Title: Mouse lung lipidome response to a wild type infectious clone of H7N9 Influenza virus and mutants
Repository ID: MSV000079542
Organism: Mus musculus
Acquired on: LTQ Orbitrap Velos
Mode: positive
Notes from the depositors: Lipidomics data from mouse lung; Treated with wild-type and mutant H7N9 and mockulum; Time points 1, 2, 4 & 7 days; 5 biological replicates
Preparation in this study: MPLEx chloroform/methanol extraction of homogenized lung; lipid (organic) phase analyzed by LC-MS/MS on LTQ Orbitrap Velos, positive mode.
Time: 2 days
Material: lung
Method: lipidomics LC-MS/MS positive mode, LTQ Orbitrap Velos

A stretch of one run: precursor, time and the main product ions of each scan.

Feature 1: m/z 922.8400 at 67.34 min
577.5610;100.0
922.8323;95.8
603.5791;50.4
859.8113;27.4
640.5709;12.8
837.7892;11.0
575.5820;8.7
904.8549;8.1
605.6219;8.0
579.6201;5.9

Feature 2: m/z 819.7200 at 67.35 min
802.7327;100.0
184.0095;64.6
801.7396;54.9
547.5191;47.7
575.5233;39.0
521.4988;37.9
576.5426;33.9
546.5070;32.6
548.4881;25.2
520.5319;24.1

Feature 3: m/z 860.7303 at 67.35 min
575.5583;100.0
603.5792;29.6
601.5798;25.2
843.8016;23.4
604.5946;22.8
578.5946;20.1
825.7454;14.2
577.5711;10.1
842.9449;8.7
587.5900;6.9

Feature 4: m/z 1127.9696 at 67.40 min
1110.2377;100.0
1111.1478;50.9
1068.2606;40.7
1109.4767;25.3
879.8585;20.2
837.9349;15.6
897.7766;15.3
1097.1315;11.9
825.4760;11.0
1009.4963;11.0

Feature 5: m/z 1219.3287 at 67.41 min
905.2828;100.0
355.2124;89.3
429.1848;81.2
341.0599;80.0
312.0869;69.0
831.2993;60.9
460.2001;51.1
1202.8564;47.3
1160.1702;45.3
609.2494;44.7

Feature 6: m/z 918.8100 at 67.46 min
619.5992;100.0
617.5879;53.2
603.5950;45.5
901.8236;43.1
591.5449;24.9
575.4980;23.8
873.7991;19.3
577.6512;18.2
883.8848;15.7
605.6093;14.7

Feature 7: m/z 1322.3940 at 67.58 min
237.0794;100.0
1184.2213;22.5
238.0795;20.6
1157.4492;14.6
1298.5087;9.7
856.9255;7.5
1224.7203;7.1
223.0624;6.9
989.9905;6.9
277.9289;6.7

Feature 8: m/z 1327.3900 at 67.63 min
1278.3644;100.0
1277.6938;13.0
1276.9160;5.5
1055.3798;3.1
1056.2833;2.4

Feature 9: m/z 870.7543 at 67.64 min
184.0733;100.0
613.4810;19.0
319.2243;18.8
614.4839;12.9
275.1997;11.9
185.0762;10.1
293.2090;9.2
186.0786;3.5
276.2030;3.5
179.1437;3.4

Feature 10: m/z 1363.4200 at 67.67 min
1346.2775;100.0
1345.3927;87.2
507.0037;70.7
1205.2418;62.6
357.1819;56.9
1319.9850;44.7
1329.2861;44.6
1330.5046;39.5
1107.8185;36.2
1303.2058;35.7

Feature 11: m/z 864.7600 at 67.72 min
577.5806;100.0
591.5264;77.8
847.7726;39.8
805.6808;37.7
549.5400;29.8
551.5325;29.2
829.8021;19.3
575.5522;17.2
548.5110;11.0
565.5275;9.8

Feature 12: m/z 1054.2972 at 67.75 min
355.0700;100.0
221.0842;97.7
149.0449;81.6
299.0619;78.6
359.0288;71.7
281.0510;66.2
225.0427;63.7
356.0703;57.5
239.0950;45.0
285.0097;44.7

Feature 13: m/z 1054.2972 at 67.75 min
355.0701;100.0
221.0844;78.2
299.0621;77.2
149.0450;63.5
281.0514;63.1
359.0287;54.6
225.0431;50.9
341.0182;38.9
285.0099;35.6
239.0950;34.4

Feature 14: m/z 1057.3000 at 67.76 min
149.0449;100.0
221.0844;98.0
299.0621;86.1
355.0701;84.4
356.0706;66.7
281.0514;61.6
225.0431;57.7
359.0291;53.8
357.0681;52.6
239.0950;46.9

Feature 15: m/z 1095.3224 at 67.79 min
1077.8572;100.0
748.6417;69.9
785.5947;57.4
993.6526;50.7
431.3603;48.8
936.3223;42.5
918.5145;41.4
850.7246;39.4
1069.1567;38.5
1035.3362;32.3

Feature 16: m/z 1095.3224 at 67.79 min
1077.1543;100.0
1078.1532;29.8
1079.2111;22.1
983.0370;17.7
852.5901;17.4
1022.1971;16.9
673.0961;14.3
1037.2028;13.7
758.8917;13.3
606.6257;11.4

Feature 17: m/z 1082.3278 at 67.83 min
1066.0686;100.0
1065.1748;89.8
1023.4716;68.7
1038.4637;57.6
506.4322;53.7
864.8763;35.0
994.8936;34.5
1021.2435;32.7
1075.0310;30.0
907.7129;26.5

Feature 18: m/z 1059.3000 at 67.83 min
149.0450;100.0
221.0845;92.9
357.0684;89.8
355.0699;72.2
299.0621;60.1
301.0591;59.2
281.0514;56.9
356.0709;56.2
225.0431;54.1
223.0807;46.2

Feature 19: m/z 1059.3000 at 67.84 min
357.0631;100.0
356.0782;70.3
355.0847;55.6
358.0516;55.3
281.0442;42.7
432.0978;42.4
505.1196;41.4
431.1074;36.6
506.1692;35.6
283.0083;34.8

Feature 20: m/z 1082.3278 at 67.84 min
1065.2279;100.0
503.1339;56.5
1064.1624;49.9
355.1000;40.6
506.5079;38.0
1022.5168;34.2
1066.1460;30.5
994.1753;30.3
429.1190;29.9
835.8529;29.1

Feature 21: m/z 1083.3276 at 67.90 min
1067.2048;100.0
1022.1168;51.3
1025.2054;50.5
1040.2124;42.2
726.6840;33.3
1053.6665;30.3
508.4057;30.1
896.9009;25.3
831.5240;23.2
998.3912;19.5

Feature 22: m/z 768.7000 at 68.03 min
523.4678;100.0
522.4797;83.4
495.4677;62.6
497.4679;51.0
496.4846;50.5
494.4817;50.1
551.5200;50.0
550.5224;34.2
751.7893;26.3
521.5139;24.4

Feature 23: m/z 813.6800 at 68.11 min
184.0022;100.0
795.6508;29.7
628.5551;17.7
753.7097;4.1
599.5721;4.0
754.5933;3.4
585.5313;2.9

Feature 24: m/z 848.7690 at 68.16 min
100.1123;100.0
184.0733;43.4
182.0814;33.7
594.4570;19.0
544.4420;18.7
620.4738;15.1
598.4932;15.0
522.4606;11.4
592.4455;10.3
648.4958;10.0

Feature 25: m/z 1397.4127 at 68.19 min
1349.2753;100.0
1124.2407;16.4
1311.2589;16.0
1234.1390;14.7
1350.5074;11.5
756.2029;5.9
1338.2451;5.1
1324.3365;4.9
459.0749;4.7
1058.3126;3.2

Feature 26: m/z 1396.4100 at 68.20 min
1347.2094;100.0
1378.4194;19.3
1125.4047;12.1
1353.9385;11.1
1345.7247;5.7
621.2272;5.1
755.2564;3.8
1035.0177;3.6
517.4752;3.3
607.4460;3.2

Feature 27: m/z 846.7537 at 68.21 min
184.0734;100.0
185.0773;10.9
109.1010;6.3
464.4439;6.0
334.8667;5.8
164.0660;5.7
125.0011;5.6
548.4542;5.5
560.4835;5.1
676.7614;5.0

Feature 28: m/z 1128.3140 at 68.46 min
221.0843;100.0
355.0700;97.8
149.0449;90.9
359.0290;81.6
299.0620;78.9
225.0428;69.6
281.0515;60.3
285.0097;55.9
341.0182;48.8
356.0702;45.6

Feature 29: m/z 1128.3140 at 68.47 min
355.0700;100.0
221.0843;81.2
359.0286;80.2
299.0620;69.0
149.0449;63.9
225.0429;59.2
341.0181;52.1
281.0513;50.0
285.0097;37.3
239.0947;36.1

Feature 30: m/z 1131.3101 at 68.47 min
149.0449;100.0
221.0841;83.6
225.0431;67.9
355.0697;62.9
281.0507;57.8
299.0620;56.9
359.0289;49.4
357.0677;42.2
356.0695;41.8
239.0952;40.6

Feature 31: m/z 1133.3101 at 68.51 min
149.0449;100.0
221.0842;85.4
357.0680;63.4
225.0429;59.9
356.0701;51.9
299.0618;50.4
239.0951;47.6
361.0264;46.9
281.0516;46.8
355.0697;45.8

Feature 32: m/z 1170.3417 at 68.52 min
1153.1244;100.0
1153.8684;68.4
1117.2540;23.0
1011.0193;20.9
984.2415;20.1
1096.0734;17.5
901.9766;17.0
1135.2196;17.0
901.1647;16.3
603.5789;16.2

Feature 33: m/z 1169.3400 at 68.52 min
1151.1964;100.0
1152.2166;50.5
1106.3560;49.1
1079.1344;43.5
1133.2023;39.6
848.9565;39.2
1125.2269;37.3
1055.0044;36.2
1080.2905;34.2
1134.1667;33.0

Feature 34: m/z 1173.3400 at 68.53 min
1155.3556;100.0
1156.1511;76.2
893.6367;68.0
1043.0090;61.2
667.6860;51.6
1080.2581;51.2
1056.0707;50.7
1022.8579;47.3
283.3287;44.7
888.9976;44.2

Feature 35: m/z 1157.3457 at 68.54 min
1140.2130;100.0
1112.6930;35.0
1113.4146;34.4
1141.0244;32.9
1068.1638;31.5
429.0204;28.4
878.5641;25.4
1123.1943;25.1
660.4434;24.3
991.7178;22.9

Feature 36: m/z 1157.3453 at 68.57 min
430.2472;100.0
330.3332;64.9
1112.1348;62.3
1040.1603;52.6
943.1511;52.2
1139.2196;45.4
837.5701;39.6
429.2069;36.6
1076.1531;34.9
711.5710;34.6

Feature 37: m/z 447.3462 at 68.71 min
289.1157;100.0
141.0754;64.4
307.1396;30.5
85.1002;17.0
99.0869;13.3
148.9436;5.1
431.2164;3.7
287.9521;3.1
429.5139;2.0

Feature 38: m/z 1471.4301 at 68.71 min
1423.4879;100.0
873.6155;27.1
853.4313;10.9
1422.7454;8.8
1201.3812;8.0
599.5131;5.4
340.9692;3.9
1199.3184;3.9
979.5491;3.8
533.4384;3.6

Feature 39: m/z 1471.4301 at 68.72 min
1422.5088;100.0
1421.5007;43.7
1454.0146;15.1
368.9957;13.4
355.0235;10.4
1126.0413;4.4
1423.4276;3.5

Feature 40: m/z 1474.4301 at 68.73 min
1425.5605;100.0
875.5767;32.5
1474.4125;26.8
874.8937;18.2
1414.8735;17.5
1424.7491;15.5
873.7383;13.4
536.1451;12.3
1426.6450;11.9
599.5413;10.6

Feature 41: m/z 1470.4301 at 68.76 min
1421.5043;100.0
1199.4188;11.5
896.6151;4.8
1346.7303;4.7
656.9386;4.3
1185.9573;3.8
847.5391;3.7
1407.6084;3.5
736.8495;3.1
918.7954;3.0

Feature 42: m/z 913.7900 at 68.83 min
896.7950;100.0
616.5435;29.6
878.8418;18.0
895.8240;17.8
615.5632;17.4
600.6132;12.6
614.5431;7.0
599.6469;6.0
853.8503;5.5
601.5753;4.2

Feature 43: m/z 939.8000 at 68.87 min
939.8088;100.0
921.8823;48.2
879.6689;8.5
657.4230;6.0
880.7695;5.9
922.9161;5.7
897.8848;5.2
391.3130;5.0
683.6616;4.3
599.5565;3.7

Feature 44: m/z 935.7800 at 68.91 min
918.8358;100.0
602.5557;28.2
636.6028;14.3
601.5746;13.1
638.5403;11.6
917.9960;8.8
588.6060;6.6
637.5231;5.7
635.5425;5.3
900.8230;4.8

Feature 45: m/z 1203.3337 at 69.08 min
221.0843;100.0
299.0620;84.8
355.0698;84.5
149.0449;83.4
359.0284;80.3
225.0429;79.8
281.0512;68.0
239.0948;49.4
341.0182;47.8
285.0098;47.0

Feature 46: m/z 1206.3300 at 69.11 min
431.0341;100.0
429.0435;87.6
430.0703;70.7
355.0933;63.6
281.0670;57.1
341.0065;55.4
356.0996;52.5
505.1976;45.6
343.0141;44.8
1189.3080;42.0

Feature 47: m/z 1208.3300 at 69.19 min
431.0842;100.0
1208.3176;69.8
357.0806;62.9
432.0764;60.7
433.1718;58.2
282.9792;55.1
358.0589;54.4
430.1420;53.0
507.1749;42.1
504.1523;39.1

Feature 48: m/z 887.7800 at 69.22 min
870.8173;100.0
602.5867;17.4
589.6188;17.0
590.6024;15.9
601.5839;15.3
588.5417;15.1
852.8264;10.8
869.8768;9.1
587.6060;8.0
600.5641;6.6

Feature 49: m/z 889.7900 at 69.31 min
872.9176;100.0
590.6431;39.7
609.5570;39.3
871.7939;29.4
618.5873;29.1
592.6642;21.2
589.6435;18.7
621.6351;18.3
854.8866;17.6
575.7194;15.9

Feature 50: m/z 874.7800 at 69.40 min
857.7959;100.0
575.5560;56.2
603.5704;52.5
574.5695;43.1
602.5848;43.0
577.5700;35.4
576.5500;35.1
601.5648;17.8
573.5392;12.2
839.8131;11.9

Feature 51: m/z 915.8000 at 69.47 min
898.8153;100.0
855.9053;26.0
616.6084;25.5
618.6576;23.3
617.7134;15.5
897.9299;15.2
602.5782;13.6
880.8190;12.7
856.9220;12.3
615.6091;11.1

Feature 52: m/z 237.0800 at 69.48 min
195.0361;100.0
116.9682;50.5
237.0832;12.5
134.9788;6.5
152.9894;2.1

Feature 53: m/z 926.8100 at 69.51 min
909.8567;100.0
623.5533;39.9
645.5458;39.7
647.6201;37.1
604.5959;34.9
603.6141;26.5
908.9399;24.7
605.6006;20.0
601.6129;15.9
671.5662;14.7

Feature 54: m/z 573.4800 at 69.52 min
319.2846;100.0
263.2460;74.4
237.2654;65.9
517.4905;59.3
499.5092;56.1
311.2857;38.5
337.2832;36.8
245.2511;30.7
317.2969;24.1
481.4985;21.4

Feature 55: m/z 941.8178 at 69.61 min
924.0259;100.0
881.8898;42.8
882.7983;42.1
896.9233;40.3
661.6489;33.4
576.6959;29.3
924.8881;24.4
599.6289;22.0
685.5657;20.1
909.9836;17.0

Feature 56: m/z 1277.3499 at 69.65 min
355.0591;100.0
429.1024;96.8
430.1078;60.2
503.1333;55.2
356.1125;49.4
281.1117;48.2
341.1049;35.2
505.1897;32.6
357.0391;30.6
431.1288;28.3

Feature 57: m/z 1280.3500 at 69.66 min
355.0375;100.0
357.0642;71.8
431.0747;69.6
429.1047;61.3
505.0845;56.1
280.9757;53.8
430.0742;49.8
504.1203;44.8
356.0014;44.6
503.0962;34.3

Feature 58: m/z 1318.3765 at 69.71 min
1301.2754;100.0
1065.9564;76.6
1075.1643;52.1
1151.1438;47.3
1285.0702;46.7
1234.3376;44.3
1221.3156;44.0
643.6389;41.1
529.4755;40.5
909.7473;37.2

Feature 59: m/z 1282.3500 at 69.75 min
431.0578;100.0
355.1288;55.2
432.1018;53.9
357.0974;52.7
356.1093;49.7
430.1541;49.6
429.0706;35.1
358.1109;35.0
507.2155;29.9
343.0512;27.2

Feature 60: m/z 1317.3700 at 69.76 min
1317.3700;100.0
1035.9269;32.3
1258.2214;28.2
1108.1539;25.4
742.5998;23.5
1243.1995;22.8
807.6895;21.9
1299.3662;19.9
1156.9711;18.4
654.2413;18.4
